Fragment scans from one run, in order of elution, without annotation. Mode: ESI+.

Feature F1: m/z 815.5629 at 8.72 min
815.5616|100; 813.5855|17; 813.0845|13; 805.0757|2; 795.5351|2; 621.4199|2; 355.0298|2; 337.1063|2; 331.2218|2; 244.1644|3; 233.1732|2; 215.1432|2; 175.1301|4; 117.0918|5

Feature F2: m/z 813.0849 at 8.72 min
813.0845|100; 805.0951|15; 795.5547|11; 737.5009|14; 727.4691|11; 679.4544|14; 621.4196|17; 447.2832|17; 389.2513|18; 302.2055|12; 261.1720|11; 233.1744|19; 117.0906|23; 81.0299|12

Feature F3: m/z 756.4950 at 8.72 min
756.4951|100; 754.5246|27; 754.0158|39; 753.5497|4; 734.9988|4; 417.2519|4; 365.1451|5; 338.1081|4; 337.1013|20; 316.7130|5; 200.1216|6; 117.0940|5; 99.0795|5; 87.0440|29

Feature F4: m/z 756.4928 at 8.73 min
756.4935|100; 754.5133|26; 754.0201|28; 753.5668|4; 734.5013|3; 733.4826|5; 445.2343|2; 417.2490|4; 365.1404|3; 337.1012|11; 287.1879|3; 258.1588|4; 200.1256|3; 87.0431|24

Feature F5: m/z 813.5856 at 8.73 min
813.5873|100; 810.6146|21; 795.5491|18; 737.4996|18; 679.4594|16; 621.4137|16; 563.3867|18; 505.3360|25; 447.2927|15; 389.2525|20; 273.1880|29; 233.1760|21; 175.1316|31; 117.0906|60

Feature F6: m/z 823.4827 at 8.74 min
823.4875|100; 821.5839|10; 821.4783|9; 820.5690|5; 819.9031|5; 819.6054|7; 767.3924|6; 737.5141|5; 637.2953|6; 337.1060|4; 233.1753|6; 175.1364|4; 117.0881|7; 87.0428|7

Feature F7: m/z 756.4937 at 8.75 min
756.4946|100; 754.6064|2; 754.5161|33; 754.0189|39; 753.4991|2; 733.9944|3; 733.4970|3; 337.1040|8; 258.1609|4; 229.1417|3; 203.1257|2; 200.1206|3; 117.0907|3; 87.0435|19

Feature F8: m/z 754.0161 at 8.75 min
754.0161|100; 752.0425|14; 751.5416|26; 750.5034|13; 733.9885|19; 733.4893|15; 337.1033|26; 258.1647|11; 233.1704|9; 203.1276|11; 200.1192|19; 145.0873|13; 117.0895|16; 87.0449|45

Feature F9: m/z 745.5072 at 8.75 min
745.5158|100; 743.8588|13; 743.5294|37; 743.1951|13; 325.2184|10; 273.1931|9; 233.1747|12; 229.1419|11; 203.1288|10; 117.0903|12; 115.0742|10; 101.0982|11; 87.0442|50; 81.0311|12

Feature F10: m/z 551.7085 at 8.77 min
551.7070|100; 549.3937|9; 532.2004|6; 496.8058|6; 337.1132|8; 331.2136|7; 299.3484|7; 298.3488|17; 296.2254|7; 282.2800|16; 279.2785|8; 233.1743|7; 194.7691|7; 117.0927|10

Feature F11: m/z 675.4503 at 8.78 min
675.4491|77; 673.5208|8; 673.4714|11; 672.9722|10; 672.4910|5; 366.1421|12; 365.1371|100; 358.2815|7; 357.2805|13; 337.1071|58; 207.1456|6; 157.1256|8; 99.0790|10; 81.0301|5

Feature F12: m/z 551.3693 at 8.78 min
551.3706|100; 525.8542|5; 516.8441|5; 502.2139|5; 447.3049|9; 337.1028|6; 298.3445|9; 296.2486|5; 233.1131|6; 186.1241|11; 170.0914|5; 108.0863|5; 99.0792|7; 87.0483|4

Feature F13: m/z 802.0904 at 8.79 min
795.5482|31; 679.4621|36; 563.3735|46; 505.3345|46; 447.2940|55; 302.2049|40; 273.1867|34; 244.1654|64; 233.1764|37; 215.1438|41; 186.1233|51; 175.1327|73; 117.0910|100; 99.0802|50

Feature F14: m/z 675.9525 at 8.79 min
675.9492|31; 673.9792|6; 673.5216|7; 673.4786|11; 672.9857|10; 366.1388|10; 365.1363|100; 359.2947|6; 357.2792|22; 338.1104|10; 337.1021|40; 300.2637|11; 299.2581|20; 206.1398|10

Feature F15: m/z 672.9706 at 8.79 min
672.9720|72; 670.9747|33; 670.9120|19; 670.4604|72; 669.9412|43; 669.4537|33; 358.2813|25; 357.2779|100; 337.0984|20; 299.2576|64; 206.1389|18; 189.1615|25; 99.0784|24; 87.0429|33

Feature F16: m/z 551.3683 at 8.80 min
551.3719|100; 549.4944|10; 549.4100|6; 548.4532|6; 535.4335|6; 429.2840|7; 332.2076|8; 281.3104|8; 247.8071|7; 247.0634|6; 211.1289|6; 157.1165|6; 119.1107|6; 117.0913|6

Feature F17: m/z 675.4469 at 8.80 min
675.4487|100; 673.4714|18; 672.9714|25; 366.1408|15; 365.1351|99; 357.2782|34; 337.1036|43; 300.2639|8; 299.2583|19; 235.1596|5; 206.1366|8; 157.1219|5; 99.0786|7; 87.0462|6

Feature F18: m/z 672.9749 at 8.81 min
672.9741|35; 671.4517|19; 670.9917|14; 670.9514|16; 670.5029|17; 670.4514|33; 669.9423|13; 669.5156|13; 669.4212|25; 487.3251|13; 358.2894|27; 357.2783|69; 337.1089|15; 299.2577|100

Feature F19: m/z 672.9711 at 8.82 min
672.9633|82; 671.4597|48; 670.9480|62; 670.4427|75; 669.9519|60; 669.4301|100; 652.4415|38; 411.3631|28; 365.1345|61; 357.2785|72; 337.1047|30; 299.2513|40; 206.1353|65; 157.1268|34

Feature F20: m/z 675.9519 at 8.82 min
675.9512|52; 673.4614|13; 672.9752|6; 366.1394|12; 365.1349|100; 358.2808|4; 357.2864|12; 338.1041|9; 337.1038|53; 299.2564|12; 157.1214|12

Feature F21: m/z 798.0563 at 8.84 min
798.0641|97; 795.5464|43; 795.4968|32; 794.5157|34; 778.0268|42; 777.5291|35; 291.2188|46; 233.1717|40; 175.1343|73; 157.1219|32; 117.0906|100; 115.0742|50; 99.0784|40; 87.0451|35

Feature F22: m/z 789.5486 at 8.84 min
787.5417|42; 787.0350|51; 786.6085|20; 786.5322|100; 786.0097|75; 785.5177|92; 445.2269|19; 291.2153|24; 258.1608|27; 233.1761|44; 175.1325|31; 117.0907|61; 115.0763|22; 87.0433|22

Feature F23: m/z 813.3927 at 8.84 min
795.5524|18; 737.5031|32; 621.4232|30; 563.3732|26; 505.3370|22; 447.2926|22; 429.2833|15; 389.2601|29; 337.1040|100; 331.2238|16; 233.1721|21; 215.1398|17; 117.0917|46; 99.0793|15

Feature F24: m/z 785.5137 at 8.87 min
785.5159|100; 783.5412|47; 783.0366|23; 781.5270|4; 762.5114|11; 733.9839|7; 475.2920|4; 337.1004|5; 329.1993|6; 287.1834|4; 233.1758|4; 229.1417|6; 203.1282|8; 87.0436|18

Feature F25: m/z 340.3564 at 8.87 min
340.3556|100; 338.3786|3; 338.3417|5; 338.1101|36; 337.0991|4; 296.2924|2; 267.2142|3; 240.0714|3; 235.9369|3; 187.1874|2; 175.1865|2; 170.9685|2; 163.0760|15; 102.0969|2

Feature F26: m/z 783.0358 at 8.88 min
783.0362|100; 781.5064|10; 781.0600|8; 780.5489|22; 779.5161|22; 763.0149|29; 762.5075|19; 464.2848|9; 229.1406|7; 203.1272|11; 175.1337|10; 137.1057|9; 115.0773|7; 87.0442|79

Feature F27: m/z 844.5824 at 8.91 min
844.5833|100; 842.6069|19; 842.1042|19; 841.5776|4; 840.9100|2; 679.4608|2; 621.4202|2; 563.3820|3; 505.3336|2; 447.2869|2; 389.2522|2; 175.1320|3; 117.0896|3; 115.0776|2

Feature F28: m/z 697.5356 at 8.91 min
697.5397|100; 695.9586|14; 695.5219|17; 416.2999|12; 415.3071|45; 414.2970|95; 339.2711|15; 323.2549|9; 321.2535|12; 201.1633|13; 175.1384|13; 158.0835|9; 157.1161|8; 117.0926|15

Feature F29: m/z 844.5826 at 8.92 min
844.5829|100; 842.6042|18; 842.1055|17; 841.9114|1; 841.5847|2; 841.0991|1; 795.5486|1; 679.4548|2; 563.3763|2; 447.2931|1; 233.1738|2; 175.1308|2; 117.0898|4; 99.0798|1

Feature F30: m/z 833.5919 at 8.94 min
621.4167|21; 563.3768|26; 447.2960|27; 331.2318|26; 302.2076|27; 273.1880|44; 244.1662|62; 233.1746|37; 215.1454|34; 186.1255|46; 175.1321|62; 117.0910|100; 115.0743|26; 99.0792|25

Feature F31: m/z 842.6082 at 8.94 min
842.6088|100; 841.0918|11; 839.6241|11; 795.5522|16; 737.5034|12; 679.4604|21; 621.4191|16; 563.3732|16; 505.3322|17; 447.2921|15; 389.2557|19; 175.1324|18; 117.0921|26; 87.0450|13

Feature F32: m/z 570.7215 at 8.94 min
570.7200|100; 568.5822|5; 567.5770|5; 438.2816|4; 313.1966|4; 312.3171|4; 311.3178|4; 310.3100|4; 283.2593|4; 282.2738|4; 175.1335|6; 157.1256|5; 157.1038|4; 117.0906|6

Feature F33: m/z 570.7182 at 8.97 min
570.7191|100; 568.5753|5; 567.5704|5; 337.1031|6; 312.3172|6; 311.3140|9; 284.2850|7; 283.2802|9; 282.2801|6; 273.1841|4; 267.1702|4; 186.1243|8; 175.1353|5; 117.0906|7

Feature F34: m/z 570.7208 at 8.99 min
570.7192|100; 567.5754|12; 447.2917|6; 328.3406|4; 312.3215|5; 311.3119|10; 310.3100|8; 284.2886|5; 283.2818|9; 282.2835|5; 244.1649|8; 186.1216|5; 175.1355|5; 117.0904|4

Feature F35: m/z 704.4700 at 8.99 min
704.4682|100; 702.4984|17; 701.9853|21; 701.4424|6; 366.1426|13; 365.1358|81; 365.0858|6; 337.1037|10; 235.1648|7; 233.1748|8; 157.1242|9; 117.0892|4; 108.0872|6; 99.0801|9

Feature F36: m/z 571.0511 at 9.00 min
571.0544|100; 568.5738|10; 567.5725|6; 312.3150|12; 311.3139|15; 310.3115|4; 300.3167|7; 283.2798|19; 282.2763|11; 247.8265|6; 228.8185|8; 215.1438|6; 117.0902|6; 115.0751|5

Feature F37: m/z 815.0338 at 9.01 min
815.0378|100; 813.0640|32; 812.5551|25; 812.0577|34; 792.5326|5; 792.0472|5; 791.5311|12; 417.2463|4; 203.1272|7; 175.1301|4; 117.0899|10; 99.0794|5; 87.0437|23; 81.0304|5

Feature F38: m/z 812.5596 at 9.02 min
812.5593|100; 810.5825|12; 810.0906|31; 809.5919|21; 792.5477|12; 792.0275|14; 791.5361|27; 769.0256|13; 587.5471|12; 316.2000|12; 203.1331|20; 175.1325|12; 117.0908|16; 87.0430|83

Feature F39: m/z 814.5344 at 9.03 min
814.5358|100; 812.5608|43; 812.0604|33; 792.0379|6; 791.5373|4; 365.1300|3; 337.1028|4; 258.1656|3; 229.1412|7; 203.1288|3; 200.1232|3; 175.1333|4; 117.0886|5; 87.0440|21

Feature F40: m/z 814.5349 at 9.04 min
814.5375|100; 812.5623|37; 812.0605|31; 792.5384|2; 792.0373|4; 791.5321|5; 365.1396|2; 337.1034|2; 229.1389|3; 203.1281|5; 200.1239|5; 117.0887|2; 99.0788|4; 87.0441|16

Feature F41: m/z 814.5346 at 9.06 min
814.5355|100; 812.9598|2; 812.5609|37; 812.0608|30; 792.5281|3; 792.0354|4; 791.5345|5; 337.1021|3; 258.1622|2; 229.1422|3; 203.1280|2; 200.1195|3; 117.0918|4; 87.0441|18

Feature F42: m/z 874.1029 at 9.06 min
874.1073|100; 872.1268|11; 871.6332|16; 871.1245|21; 871.0578|4; 853.5848|3; 621.4186|4; 273.1875|3; 233.1793|3; 175.1328|7; 157.1233|4; 131.0345|3; 117.0899|9; 101.0706|5

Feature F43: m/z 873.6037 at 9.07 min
873.6034|100; 871.6296|21; 871.5345|3; 871.1252|21; 870.6249|3; 735.4939|2; 679.4564|2; 621.4153|2; 563.3810|2; 302.2127|2; 233.1748|2; 175.1323|2; 157.1014|2; 117.0899|9

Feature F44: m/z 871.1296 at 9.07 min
871.1327|100; 862.6080|21; 853.5837|14; 795.5721|12; 737.5029|27; 735.4819|15; 679.4656|21; 447.2967|15; 371.2340|11; 313.1942|14; 175.1307|28; 117.0897|23; 101.0726|14; 99.0785|12

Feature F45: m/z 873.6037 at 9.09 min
873.6042|100; 871.6345|24; 871.1291|26; 870.6141|3; 870.1039|2; 869.6500|2; 795.5469|2; 447.2965|2; 273.1840|2; 233.1747|2; 175.1362|3; 117.0905|6; 101.0955|2; 99.0810|2

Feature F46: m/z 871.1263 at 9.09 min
871.1296|100; 869.1547|16; 868.6664|10; 867.6130|10; 795.5427|14; 679.4605|17; 622.4282|14; 621.4106|15; 563.3718|10; 505.3360|20; 447.2899|11; 175.1327|23; 117.0902|17; 101.0984|13

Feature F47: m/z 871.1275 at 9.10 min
871.1233|100; 869.1581|17; 853.5847|13; 737.5093|16; 679.4644|13; 622.4157|12; 621.4167|15; 563.3763|22; 505.3342|23; 447.2917|17; 389.2513|20; 233.1760|11; 175.1359|22; 117.0912|32

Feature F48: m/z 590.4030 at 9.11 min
590.4008|56; 588.5485|43; 587.5486|100; 310.3080|4; 117.0891|7

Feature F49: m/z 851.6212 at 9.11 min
808.0055|19; 581.4286|18; 320.2344|17; 291.2172|38; 262.1950|28; 233.1735|56; 175.1317|43; 157.1220|16; 117.0899|100; 115.0747|30; 108.0853|21; 101.0936|18; 99.0793|18; 87.0465|23

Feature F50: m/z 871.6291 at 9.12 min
871.6277|100; 870.1268|15; 795.5406|16; 737.5074|24; 680.4637|12; 679.4594|24; 621.4185|30; 505.3346|20; 447.2929|14; 389.2496|17; 273.1856|12; 233.1758|17; 175.1326|21; 117.0899|25

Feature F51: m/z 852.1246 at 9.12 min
807.9981|17; 320.2368|14; 291.2183|27; 262.2006|19; 233.1769|77; 204.1541|28; 175.1321|74; 157.1235|27; 117.0909|100; 115.0747|18; 108.0861|18; 101.0973|14; 99.0799|25; 87.0428|19

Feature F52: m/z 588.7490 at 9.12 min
409.7711|35; 389.2556|35; 380.2499|48; 325.2252|43; 283.2689|39; 248.1647|57; 247.8290|45; 244.1660|64; 186.1276|76; 175.1336|77; 117.0919|100; 115.0757|35; 99.0810|78; 81.0319|70

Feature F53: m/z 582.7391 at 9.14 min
563.3731|29; 505.3397|40; 467.8170|35; 467.3118|51; 447.2923|47; 409.7753|26; 409.2652|41; 310.3132|46; 273.1880|100; 247.8270|44; 186.1252|46; 117.0902|47; 101.0987|30; 81.0319|65

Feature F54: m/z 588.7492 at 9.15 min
582.7442|27; 564.3703|32; 561.3562|29; 516.3542|25; 505.3390|52; 310.3064|25; 273.1799|29; 267.1768|42; 247.8330|100; 244.1674|37; 229.1572|26; 117.0898|36; 115.0750|29; 81.0312|48

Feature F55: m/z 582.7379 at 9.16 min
563.3755|46; 447.2880|45; 389.2582|45; 380.2472|46; 273.1878|94; 247.8275|86; 228.8185|64; 215.1469|67; 186.1241|100; 117.0903|97; 115.0750|46; 101.0962|42; 99.0796|64; 81.0320|77

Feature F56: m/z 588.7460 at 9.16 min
588.7392|58; 563.3776|47; 447.2944|77; 389.2534|66; 267.1806|46; 248.1672|56; 247.8278|55; 244.1667|49; 215.1430|63; 186.1253|100; 175.1322|54; 157.1032|70; 117.0916|73; 99.0798|63

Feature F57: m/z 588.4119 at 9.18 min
563.3694|40; 505.3339|68; 447.2858|42; 438.2815|35; 389.2476|49; 331.2079|45; 313.1989|33; 267.1749|49; 244.1694|46; 186.1250|100; 157.1086|42; 117.0913|46; 101.0954|33; 81.0301|39

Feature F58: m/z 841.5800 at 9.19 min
841.5776|100; 839.5884|22; 839.2352|9; 839.1064|23; 838.6467|12; 838.5966|27; 821.5375|18; 821.0628|28; 820.5518|28; 337.1009|14; 203.1310|11; 175.1305|15; 117.0893|12; 87.0443|88

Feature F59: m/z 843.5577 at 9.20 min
843.5581|100; 841.9100|4; 841.6969|3; 841.5829|40; 841.2380|3; 841.0806|36; 821.5643|4; 821.0571|8; 820.5551|10; 287.1924|3; 203.1289|4; 117.0907|4; 101.0950|3; 87.0441|14

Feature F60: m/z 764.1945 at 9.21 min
764.1918|100; 762.5404|14; 762.1967|6; 761.8640|8; 737.5079|11; 679.4670|6; 563.3872|6; 505.3371|8; 337.1042|6; 175.1348|6; 117.0899|11; 101.0725|6; 87.0437|9; 81.0315|6

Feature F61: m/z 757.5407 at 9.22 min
737.5033|60; 621.4248|40; 554.3734|48; 525.3463|54; 505.3315|46; 496.3321|55; 447.2936|77; 438.2904|100; 331.2195|43; 233.1758|49; 175.1351|80; 117.0921|75; 99.0806|65; 87.0429|71

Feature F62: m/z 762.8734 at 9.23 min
762.8807|100; 737.4946|52; 679.4617|43; 621.4263|35; 563.3746|46; 447.2924|49; 389.2426|48; 305.8724|45; 233.1722|50; 206.1386|39; 157.1053|35; 117.0931|53; 101.0708|42; 99.0799|53

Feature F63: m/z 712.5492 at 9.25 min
712.5549|72; 709.5260|13; 431.3012|22; 430.2963|100; 414.3023|9; 356.2679|11; 355.2631|36; 338.2510|10; 337.2479|20; 309.2599|41; 199.1480|12; 147.1207|9; 145.0961|11; 117.0925|11

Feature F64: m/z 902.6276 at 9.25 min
902.6256|100; 900.6455|16; 900.1421|25; 899.6801|7; 899.6367|8; 737.4919|5; 735.5366|10; 734.5340|16; 563.3959|4; 505.3353|4; 389.2493|5; 331.2215|4; 186.1235|4; 117.0912|5

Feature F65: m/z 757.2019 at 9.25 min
621.4120|61; 563.3875|75; 505.3291|60; 496.3329|62; 447.2931|100; 409.2665|52; 389.2471|74; 247.8318|53; 175.1324|82; 157.1201|54; 117.0904|93; 99.0796|58; 87.0443|60; 81.0319|53

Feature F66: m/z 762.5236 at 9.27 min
762.5222|100; 760.5350|23; 760.0275|16; 525.3488|19; 505.3338|17; 467.3131|17; 306.2057|15; 264.1783|14; 175.1353|27; 157.1216|22; 117.0910|18; 101.0733|16; 99.0803|24; 87.0446|21

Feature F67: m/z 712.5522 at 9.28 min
712.5564|57; 431.2990|22; 430.2963|100; 412.2857|7; 366.1379|7; 356.2552|9; 355.2639|39; 337.2548|7; 309.2578|35; 245.1504|10; 227.1392|8; 199.1483|7; 149.1372|7; 145.0994|12

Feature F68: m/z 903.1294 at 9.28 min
903.1271|100; 901.6171|14; 901.1528|10; 900.6479|14; 900.1522|18; 899.6500|3; 734.5331|4; 679.4691|3; 621.4193|3; 563.3760|3; 505.3330|3; 447.2936|3; 175.1321|3; 117.0907|4

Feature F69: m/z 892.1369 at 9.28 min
679.4616|28; 621.4114|28; 563.3779|26; 447.2957|31; 302.7141|25; 244.1665|30; 233.1736|52; 215.1533|24; 186.1256|42; 175.1327|62; 157.1250|33; 117.0907|100; 99.0799|34; 87.0450|26

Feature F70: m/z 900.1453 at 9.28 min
900.1481|100; 897.6754|14; 896.6997|17; 737.4988|18; 734.5349|24; 679.4587|13; 563.3770|13; 505.3287|13; 447.2944|16; 313.2000|13; 244.1646|12; 186.1221|18; 175.1309|12; 117.0934|19

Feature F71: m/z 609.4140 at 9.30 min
609.4126|100; 607.5267|4; 607.4161|4; 505.3275|5; 496.3255|4; 448.2930|5; 409.2657|6; 389.2516|9; 331.2047|4; 247.8321|8; 233.1754|4; 117.0897|7; 87.0434|4; 81.0320|9

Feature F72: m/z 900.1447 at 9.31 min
900.1454|100; 898.1770|19; 853.5807|14; 795.5460|24; 737.4985|20; 679.4594|28; 621.4200|13; 563.3768|25; 505.3299|17; 447.2830|14; 233.1759|14; 175.1316|18; 117.0917|19; 99.0810|22

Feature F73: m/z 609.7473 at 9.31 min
609.7485|100; 608.0993|4; 447.2771|3; 409.2633|3; 313.1982|3; 305.8761|3; 273.1810|3; 267.1768|4; 244.1621|3; 215.1511|3; 186.1247|6; 175.1306|5; 117.0909|5; 81.0296|6

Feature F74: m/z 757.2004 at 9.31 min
505.3373|34; 467.8134|35; 467.3109|36; 447.2948|55; 438.2852|41; 409.2652|42; 380.2499|33; 273.1883|36; 175.1321|48; 157.1212|33; 117.0905|100; 101.0958|38; 99.0793|35; 87.0446|33

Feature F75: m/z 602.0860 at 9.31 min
563.3821|63; 505.3383|42; 447.2937|47; 409.2667|52; 302.2055|58; 273.1878|74; 267.1847|51; 247.8305|74; 244.1660|70; 215.1441|47; 186.1226|51; 175.1322|53; 117.0909|96; 81.0314|100

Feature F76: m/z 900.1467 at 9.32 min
900.1478|100; 898.1665|11; 897.6583|11; 796.5485|10; 795.5427|14; 737.5037|21; 679.4601|21; 621.4150|19; 563.3727|14; 505.3341|21; 447.2991|12; 389.2511|11; 175.1319|12; 117.0897|19

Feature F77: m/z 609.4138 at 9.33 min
609.4154|100; 563.3792|5; 447.2872|3; 389.2519|3; 351.2335|3; 302.2100|3; 248.1641|7; 247.8250|3; 244.1662|3; 233.1727|4; 215.1508|3; 186.1207|4; 157.1029|4; 117.0888|6

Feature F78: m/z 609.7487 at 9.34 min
609.7489|100; 467.3052|3; 389.2505|4; 305.8717|3; 267.1739|4; 247.8297|6; 244.1659|6; 215.1470|4; 186.1229|4; 175.1333|5; 157.1065|4; 117.0908|4; 99.0808|4; 81.0320|5

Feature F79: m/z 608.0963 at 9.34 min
563.3748|92; 447.2889|77; 389.2511|43; 371.2401|53; 305.8683|42; 273.1854|50; 267.1802|50; 247.8303|52; 244.1658|48; 186.1255|43; 175.1321|82; 117.0910|100; 99.0792|46; 81.0297|46

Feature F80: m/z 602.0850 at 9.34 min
505.3384|30; 467.3063|30; 447.2938|38; 438.2896|43; 409.2676|42; 389.2549|41; 380.2423|36; 273.1854|47; 248.1633|30; 247.8298|45; 215.1425|41; 117.0900|100; 99.0781|41; 81.0310|45

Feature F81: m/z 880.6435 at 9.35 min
878.6780|26; 877.6852|35; 291.2168|52; 262.1961|55; 233.1752|100; 204.1581|24; 175.1332|93; 159.1387|29; 157.1209|32; 117.0905|87; 115.0744|36; 101.0956|39; 99.0791|39; 87.0442|32

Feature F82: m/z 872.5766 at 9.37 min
872.5793|100; 870.6060|25; 870.1060|21; 850.5839|3; 850.0751|10; 849.5744|7; 711.6741|4; 710.6693|7; 309.2822|4; 203.1288|2; 200.1196|2; 117.0907|5; 101.0943|3; 87.0438|13

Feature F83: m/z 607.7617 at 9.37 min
563.3842|41; 505.3318|36; 447.2966|43; 409.2696|43; 389.2529|43; 305.8717|34; 267.1787|64; 247.8289|45; 244.1634|34; 215.1443|35; 175.1311|44; 117.0904|100; 99.0801|51; 81.0307|57

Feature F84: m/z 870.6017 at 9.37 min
870.6024|100; 868.6366|19; 868.1213|16; 867.6221|16; 850.5779|16; 850.0814|24; 849.5770|38; 710.6699|19; 309.2809|14; 203.1274|23; 175.1352|21; 157.1248|18; 117.0906|16; 87.0424|63

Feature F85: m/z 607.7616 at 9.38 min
604.4237|46; 505.3265|51; 496.3292|38; 438.2920|35; 331.2155|39; 273.1912|55; 267.1791|100; 248.1661|39; 247.8298|52; 215.1447|52; 186.1225|48; 117.0905|76; 99.0785|54; 81.0322|87

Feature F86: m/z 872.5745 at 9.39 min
872.5794|100; 870.6024|29; 870.1080|27; 850.5736|4; 850.0742|9; 849.5781|7; 710.6708|4; 692.6547|4; 533.3246|5; 287.1845|4; 244.1633|5; 175.1299|4; 117.0921|4; 87.0443|20

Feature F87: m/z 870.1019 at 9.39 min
870.1055|100; 867.6159|23; 850.5904|24; 850.0856|40; 849.5773|16; 710.6608|37; 692.6586|29; 258.1607|17; 235.1642|14; 233.1768|24; 207.1229|24; 175.1369|14; 117.0911|28; 87.0448|86

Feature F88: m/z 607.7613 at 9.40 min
563.3778|69; 505.3326|81; 487.3252|65; 438.7956|65; 429.2843|70; 409.2672|76; 389.2495|89; 291.2178|76; 267.1758|91; 247.8266|100; 244.1640|72; 186.1253|91; 99.0808|73; 81.0316|79

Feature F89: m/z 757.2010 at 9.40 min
621.4179|62; 505.3393|46; 496.3328|76; 467.3089|52; 447.2926|65; 409.2644|51; 389.2526|59; 380.2456|48; 325.2230|59; 247.8311|57; 233.1732|44; 175.1341|57; 117.0896|100; 99.0791|85

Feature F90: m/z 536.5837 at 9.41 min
536.5768|100; 341.6816|2; 337.1122|2; 299.3034|8; 285.3100|2; 285.2896|2; 284.2962|12; 283.2805|6; 282.2766|23; 281.2939|3; 279.2058|2; 254.2462|2; 198.1361|2; 89.0600|2

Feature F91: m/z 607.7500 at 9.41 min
604.4140|63; 563.3724|100; 505.3308|50; 467.3040|37; 447.2903|44; 409.7813|47; 389.2526|40; 305.8686|39; 267.1781|57; 247.8304|85; 175.1306|41; 117.0902|70; 101.0958|44; 87.0441|74

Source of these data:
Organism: Homo sapiens
Acquired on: maXis
Material: feces
Study: Danone fermentation study
Tags: fecal, fermentation, fermented foods
